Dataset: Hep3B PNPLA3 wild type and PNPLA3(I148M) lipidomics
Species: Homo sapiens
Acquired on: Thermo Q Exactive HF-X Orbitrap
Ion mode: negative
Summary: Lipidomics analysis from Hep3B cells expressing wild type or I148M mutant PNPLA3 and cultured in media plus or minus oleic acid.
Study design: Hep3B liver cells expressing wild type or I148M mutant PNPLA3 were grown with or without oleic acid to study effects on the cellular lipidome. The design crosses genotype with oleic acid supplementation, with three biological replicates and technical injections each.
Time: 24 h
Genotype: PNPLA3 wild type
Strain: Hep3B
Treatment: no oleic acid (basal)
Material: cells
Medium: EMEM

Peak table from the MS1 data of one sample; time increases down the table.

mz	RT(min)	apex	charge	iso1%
604.8717	21.06	6.1e4	-	-
792.8608	21.06	4.4e4	-	-
364.8791	21.06	3.8e4	-	-
692.8563	21.06	3.7e4	-	-
1095.8515	21.06	3.7e4	-	-
578.8690	21.07	7.5e4	-	-
724.8731	21.07	5.6e4	-	-
692.7011	21.07	4.3e4	-	-
738.5827	21.07	4.2e4	-	-
757.6470	21.07	4.0e4	-	-
695.6546	21.09	6.0e4	-	-
443.0619	21.09	3.9e4	-	-
430.0692	21.10	7.4e4	-	-
285.0316	21.10	4.0e4	-	-
932.8646	21.12	4.5e4	-	-
418.9590	21.12	3.7e4	-	-
248.9450	21.13	3.2e5	-	-
248.9753	21.13	1.8e5	-	-
248.9405	21.13	1.2e5	-	-
247.8198	21.13	1.0e5	-	-
957.8139	21.13	5.7e4	-	-
407.1688	21.13	5.6e4	-	-
696.6577	21.13	4.1e4	-	-
248.8864	21.15	2.2e5	-	-
248.9798	21.15	1.0e5	-	-
359.0709	21.15	8.0e4	-	-
248.9316	21.15	8.0e4	-	-
960.8958	21.15	7.5e4	1	74
934.8805	21.15	7.0e4	-	-
387.1024	21.15	4.1e4	-	-
267.0099	21.16	2.0e5	-	-
362.9411	21.16	1.4e5	-	-
248.9362	21.16	7.6e4	-	-
931.7977	21.17	2.9e5	1	63
429.1506	21.19	7.1e4	-	-
905.7817	21.20	3.7e5	1	69
404.9294	21.20	7.4e4	-	-
336.9417	21.20	7.0e4	-	-
215.0046	21.20	5.0e4	-	-
225.0073	21.20	4.9e4	-	-
895.7540	21.22	4.3e4	-	-
248.8838	21.23	1.1e5	-	-
879.7664	21.23	9.4e4	1	61
266.9323	21.23	6.1e4	-	-
249.0323	21.25	2.1e5	-	-
248.9692	21.25	1.0e5	-	-
268.9543	21.25	4.6e4	-	-
332.9219	21.26	1.6e5	-	-
248.9358	21.26	5.5e4	-	-
240.9285	21.26	4.2e4	-	-
532.9428	21.26	4.1e4	-	-
396.9677	21.26	4.1e4	-	-
300.9020	21.26	4.0e4	-	-
356.1440	21.26	3.7e4	-	-
306.9190	21.28	2.1e5	-	-
468.8965	21.28	1.4e5	-	-
308.9162	21.28	6.4e4	-	-
453.9260	21.28	4.4e4	-	-
588.8979	21.29	2.0e5	-	-
582.8805	21.29	6.8e4	-	-
472.9169	21.29	4.8e4	-	-
526.8552	21.29	4.4e4	-	-
390.8808	21.29	3.6e4	-	-
514.8933	21.31	1.2e5	-	-
578.8691	21.31	7.5e4	-	-
646.8569	21.31	5.6e4	-	-
724.8730	21.31	5.5e4	-	-
510.8814	21.32	1.0e5	-	-
280.8984	21.32	4.1e4	-	-
249.0358	21.34	1.1e5	-	-
604.8715	21.34	7.6e4	-	-
505.9397	21.35	3.6e4	-	-
624.8684	21.37	5.4e4	-	-
735.5821	21.38	2.1e5	-	-
249.0292	21.38	9.0e4	-	-
742.6325	21.38	3.8e4	-	-
625.5776	21.38	3.7e4	-	-
740.8478	21.38	3.6e4	-	-
715.6133	21.40	7.1e4	-	-
569.5148	21.40	5.8e4	-	-
769.5715	21.40	4.4e4	-	-
751.7169	21.40	3.7e4	-	-
813.5981	21.41	3.7e5	1	46
793.6294	21.41	1.3e5	1	51
859.5879	21.41	9.9e4	1	53
667.6242	21.41	8.9e4	-	-
777.6347	21.41	4.5e4	-	-
797.6030	21.43	2.3e5	1	49
762.6015	21.43	1.3e5	1	51
674.9348	21.43	5.5e4	-	-
541.4642	21.43	3.7e4	-	-
1095.8518	21.43	3.6e4	1	85
839.6188	21.44	3.8e4	-	-
720.5904	21.44	3.6e4	-	-
736.5854	21.46	1.1e5	-	-
737.5808	21.46	9.0e4	1	43
541.4836	21.46	7.4e4	-	-
672.8598	21.47	5.0e4	-	-
580.8668	21.47	3.6e4	-	-
719.5868	21.49	7.4e4	-	-
792.8608	21.50	5.5e4	-	-
297.0591	21.50	4.5e4	-	-
650.8684	21.50	3.8e4	-	-
203.9406	21.50	3.6e4	-	-
294.9504	21.52	2.4e5	-	-
960.8977	21.52	4.4e4	-	-
723.6857	21.52	4.1e4	-	-
385.9389	21.53	2.5e5	-	-
296.8927	21.53	7.6e4	-	-
374.9067	21.55	1.5e5	-	-
333.9380	21.55	9.2e4	-	-
606.9475	21.55	8.4e4	-	-
392.9561	21.55	5.2e4	-	-
444.8911	21.55	3.9e4	-	-
248.8875	21.56	1.8e5	-	-
401.9256	21.56	7.7e4	-	-
248.9846	21.56	6.7e4	-	-
469.9132	21.56	5.3e4	-	-
668.6270	21.56	5.0e4	-	-
231.9854	21.56	4.6e4	-	-
498.9164	21.56	4.1e4	-	-
442.8940	21.58	1.4e5	-	-
273.9805	21.58	5.9e4	-	-
528.9310	21.58	5.0e4	-	-
512.8788	21.58	4.1e4	-	-
566.9030	21.58	3.9e4	-	-
248.9759	21.59	1.3e5	-	-
460.9433	21.59	4.9e4	-	-
497.4397	21.59	4.7e4	-	-
656.8854	21.61	2.1e5	-	-
214.4362	21.61	7.8e4	-	-
248.9361	21.61	5.8e4	-	-
503.9358	21.61	4.1e4	-	-
529.4717	21.61	3.9e4	-	-
250.1091	21.62	9.8e4	-	-
247.8194	21.62	8.7e4	-	-
432.8654	21.62	4.3e4	-	-
300.0964	21.62	4.2e4	-	-
716.6169	21.62	4.0e4	-	-
504.9366	21.64	3.7e5	-	-
527.4670	21.64	3.6e5	-	-
499.4356	21.64	2.5e5	1	42
274.9767	21.64	2.1e5	-	-
538.9598	21.64	1.3e5	-	-
410.9516	21.64	6.5e4	-	-
227.9816	21.64	5.9e4	-	-
364.8789	21.64	5.8e4	-	-
376.9038	21.64	5.2e4	-	-
640.9116	21.64	5.1e4	-	-
458.8678	21.64	4.1e4	-	-
426.9213	21.64	3.9e4	-	-
645.1506	21.64	3.7e4	-	-
457.0778	21.64	3.6e4	-	-
583.5310	21.65	2.1e5	-	-
611.5622	21.65	1.4e5	-	-
556.5019	21.65	1.2e5	-	-
572.9245	21.65	7.3e4	-	-
473.2827	21.65	6.2e4	-	-
352.9880	21.65	4.0e4	-	-
486.4229	21.65	3.9e4	-	-
688.9576	21.65	3.6e4	-	-
536.8841	21.66	2.5e5	-	-
249.0310	21.66	1.8e5	-	-
248.8922	21.66	9.4e4	-	-
229.9056	21.66	6.2e4	-	-
248.9922	21.66	5.8e4	-	-
546.9267	21.66	4.3e4	-	-
356.1440	21.68	4.1e4	-	-
907.7977	21.71	1.3e5	-	-
1555.2305	21.71	3.7e4	-	-
472.9174	21.71	3.6e4	-	-
317.9513	21.73	8.5e4	-	-
404.9294	21.74	5.8e4	-	-
336.9418	21.76	4.4e4	-	-
225.0074	21.76	3.6e4	-	-
973.8451	21.77	4.8e4	-	-
362.9412	21.79	8.3e4	-	-
511.4734	21.79	6.5e4	1	44
678.6855	21.79	6.1e4	-	-
453.4314	21.80	3.0e5	-	-
467.4470	21.80	2.9e5	-	-
565.5567	21.80	1.7e5	1	39
485.0001	21.80	1.5e5	1	19
551.5412	21.80	1.5e5	-	-
705.7134	21.80	1.3e5	1	53
241.9961	21.80	1.3e5	2	19
621.6194	21.80	1.1e5	1	49
663.6664	21.80	1.0e5	-	-
538.5288	21.80	9.6e4	-	-
587.4717	21.80	6.0e4	-	-
242.9947	21.80	5.4e4	-	-
539.5050	21.80	5.3e4	-	-
521.4940	21.80	4.0e4	-	-
831.8538	21.80	3.9e4	1	52
947.8285	21.80	3.6e4	-	-
503.8816	21.80	3.6e4	-	-
425.4002	21.81	2.1e5	1	32
224.8799	21.81	8.2e4	-	-
308.9161	21.81	6.9e4	-	-
692.7012	21.81	6.5e4	-	-
383.3532	21.81	5.8e4	-	-
312.1721	21.81	4.8e4	-	-
1123.9358	21.81	4.3e4	-	-
488.8936	21.81	3.9e4	-	-
248.9846	21.81	3.8e4	-	-
845.8704	21.81	3.8e4	-	-
560.4430	21.81	3.8e4	-	-
306.9192	21.83	2.2e5	-	-
470.9722	21.83	1.6e5	-	-
411.3845	21.83	1.4e5	-	-
677.6820	21.83	1.3e5	-	-
333.9381	21.83	8.6e4	-	-
531.4088	21.83	6.8e4	-	-
218.8777	21.83	6.2e4	-	-
556.8810	21.83	5.4e4	-	-
739.7185	21.83	4.3e4	1	49
549.5253	21.83	4.3e4	-	-
595.5678	21.83	3.8e4	-	-
481.4627	21.84	3.3e5	1	34
537.5255	21.84	2.2e5	-	-
719.7290	21.84	1.1e5	1	46
498.1534	21.84	7.5e4	-	-
552.5446	21.84	7.4e4	-	-
580.5758	21.84	7.1e4	-	-
803.8234	21.84	4.7e4	1	61
608.6072	21.84	3.9e4	-	-
733.7444	21.86	8.6e4	1	65
761.7754	21.86	7.3e4	1	53
435.8940	21.86	6.8e4	-	-
775.7915	21.86	6.5e4	-	-
242.1761	21.86	5.5e4	-	-
789.8073	21.86	4.6e4	1	63
469.4261	21.86	4.6e4	-	-
465.4313	21.86	4.1e4	-	-
567.5367	21.86	4.0e4	-	-
328.9804	21.86	3.8e4	-	-
615.5027	21.86	3.8e4	-	-
324.9684	21.86	3.7e4	-	-
509.4940	21.87	2.8e5	1	37
495.4786	21.87	2.6e5	1	37
523.5097	21.87	2.0e5	1	39
334.9974	21.87	2.0e5	1	14
332.9220	21.87	1.4e5	-	-
691.6975	21.87	1.4e5	-	-
559.4401	21.87	8.8e4	-	-
747.7602	21.87	6.8e4	1	75
594.5916	21.87	6.4e4	-	-
817.8391	21.87	3.9e4	-	-
402.9848	21.89	2.2e5	-	-
1013.8765	21.89	6.0e4	-	-
805.5799	21.89	3.7e4	-	-
401.9256	21.90	8.8e4	-	-
249.0287	21.90	8.3e4	-	-
582.8808	21.90	6.2e4	-	-
464.9549	21.90	4.0e4	-	-
512.8788	21.90	4.0e4	-	-
458.8680	21.90	3.6e4	-	-
248.9799	21.92	6.0e4	-	-
248.9363	21.92	4.3e4	-	-
248.9272	21.92	3.9e4	-	-
580.8663	21.92	3.8e4	-	-
536.8841	21.93	2.0e5	-	-
248.9450	21.93	1.7e5	-	-
249.0352	21.93	1.3e5	-	-
436.9495	21.93	1.1e5	-	-
250.1091	21.93	7.2e4	-	-
430.0691	21.93	7.2e4	-	-
296.8922	21.93	7.0e4	-	-
247.8194	21.93	6.4e4	-	-
248.9887	21.93	4.5e4	-	-
504.9367	21.95	3.4e5	1	12
538.9597	21.95	1.4e5	-	-
546.9269	21.95	5.1e4	-	-
315.2540	21.95	4.5e4	-	-
229.9056	21.95	4.4e4	-	-
596.9188	21.95	3.7e4	-	-
624.8686	21.95	3.6e4	-	-
674.9348	21.96	7.1e4	-	-
286.0269	21.98	1.5e5	-	-
510.8813	21.98	1.0e5	-	-
227.9816	21.98	5.9e4	-	-
273.9806	21.98	5.2e4	-	-
376.9038	21.98	5.1e4	-	-
369.9649	21.98	3.7e4	-	-
274.9768	21.99	1.8e5	-	-
214.4339	21.99	6.6e4	-	-
367.9608	22.01	4.9e4	-	-
297.0593	22.01	4.3e4	-	-
482.3360	22.01	4.1e4	-	-
605.8883	22.01	4.0e4	-	-
410.9517	22.04	5.8e4	-	-
553.5025	22.04	3.7e4	-	-
714.8445	22.05	4.4e4	-	-
696.6584	22.05	4.1e4	-	-
248.9321	22.06	3.7e4	-	-
214.4380	22.08	5.3e4	-	-
407.1688	22.09	5.6e4	-	-
285.0317	22.09	4.1e4	-	-
717.6122	22.11	4.5e4	-	-
770.9611	22.12	4.0e4	-	-
840.6228	22.14	3.8e4	-	-
621.4753	22.15	3.8e4	-	-
481.3324	22.17	9.8e4	-	-
860.5906	22.17	9.4e4	1	39
1096.8566	22.17	5.1e4	-	-
843.5933	22.18	6.8e4	1	62
839.6187	22.18	4.5e4	-	-
326.1877	22.18	3.6e4	-	-
770.5747	22.20	4.4e4	-	-
664.6699	22.23	3.9e4	-	-
606.9476	22.24	9.0e4	-	-
348.9542	22.24	5.1e4	-	-
782.8322	22.24	4.3e4	-	-
578.8690	22.26	9.7e4	-	-
241.9962	22.26	8.7e4	-	-
269.2124	22.26	4.5e4	-	-
554.9335	22.26	4.2e4	-	-
657.8886	22.29	3.7e4	-	-
831.8547	22.30	3.8e4	-	-
250.1088	22.33	6.2e4	-	-
572.9246	22.35	6.4e4	-	-
248.9845	22.35	5.5e4	-	-
248.8876	22.36	1.2e5	-	-
204.9701	22.36	1.0e5	-	-
248.9406	22.36	6.0e4	-	-
624.8684	22.36	5.4e4	-	-
528.9310	22.36	4.3e4	-	-
444.8913	22.36	4.3e4	-	-
295.9513	22.36	4.0e4	-	-
312.8882	22.36	3.7e4	-	-
860.8483	22.36	3.6e4	-	-
362.9407	22.36	3.6e4	-	-
469.9131	22.38	6.8e4	-	-
646.8570	22.38	5.9e4	-	-
214.4374	22.38	5.6e4	-	-
556.8807	22.38	4.8e4	-	-
248.9319	22.38	4.6e4	-	-
280.8984	22.38	4.0e4	-	-
537.9013	22.38	4.0e4	-	-
512.8789	22.38	3.8e4	-	-
364.8792	22.38	3.7e4	-	-
248.9486	22.39	1.1e5	-	-
248.8914	22.39	9.9e4	-	-
460.9438	22.39	5.3e4	-	-
296.8928	22.41	5.6e4	-	-
640.9120	22.41	5.6e4	-	-
546.9266	22.42	3.8e4	-	-
249.0297	22.47	1.0e5	-	-
1079.8595	22.56	3.7e4	-	-
773.6419	22.57	5.9e4	-	-
695.6561	22.62	6.9e4	-	-
239.1288	22.62	4.4e4	-	-
1097.8599	22.62	3.9e4	-	-
608.6073	22.62	3.7e4	-	-
723.6866	22.66	5.2e4	1	58
214.4359	22.68	6.3e4	-	-
473.2827	22.68	5.4e4	-	-
514.4546	22.74	4.5e4	-	-
249.0311	22.75	6.7e4	-	-
716.6166	22.83	4.9e4	-	-
248.9484	22.94	4.6e4	-	-
330.0362	22.96	4.1e4	-	-
299.9798	23.00	3.8e4	-	-
723.6267	23.05	4.4e4	-	-
464.3381	23.05	3.6e4	-	-
795.5880	23.08	4.9e4	-	-
817.8379	23.08	3.9e4	-	-
1030.8749	23.11	4.0e4	-	-
816.6072	23.11	3.6e4	-	-
747.6168	23.14	3.5e5	-	-
299.2592	23.14	3.8e4	-	-
736.5854	23.16	1.7e5	-	-
235.9305	23.16	4.2e4	-	-
732.6253	23.17	5.7e4	-	-
738.5829	23.19	7.1e4	-	-
845.5975	23.19	3.7e4	-	-
751.7169	23.21	3.9e4	-	-
740.8476	23.24	3.8e4	-	-
1079.8581	23.25	3.9e4	1	72
1017.8373	23.27	5.0e4	-	-
537.9008	23.27	3.7e4	-	-
569.5152	23.28	6.8e4	-	-
625.5778	23.28	4.6e4	-	-
1044.8574	23.28	3.6e4	-	-
757.6464	23.30	9.1e4	1	49
1008.9012	23.30	4.2e4	-	-
673.4778	23.30	3.9e4	-	-
710.6500	23.31	1.5e5	-	-
744.5989	23.31	1.2e5	-	-
637.5904	23.31	5.3e4	-	-
329.2333	23.31	4.4e4	-	-
705.7133	23.31	4.2e4	-	-
499.4184	23.31	4.1e4	-	-
295.9509	23.31	3.8e4	-	-
701.5843	23.33	3.2e5	-	-
584.5340	23.33	1.3e5	-	-
581.5280	23.33	1.2e5	-	-
455.4107	23.33	8.5e4	-	-
248.8894	23.33	8.0e4	-	-
615.5032	23.33	3.8e4	-	-
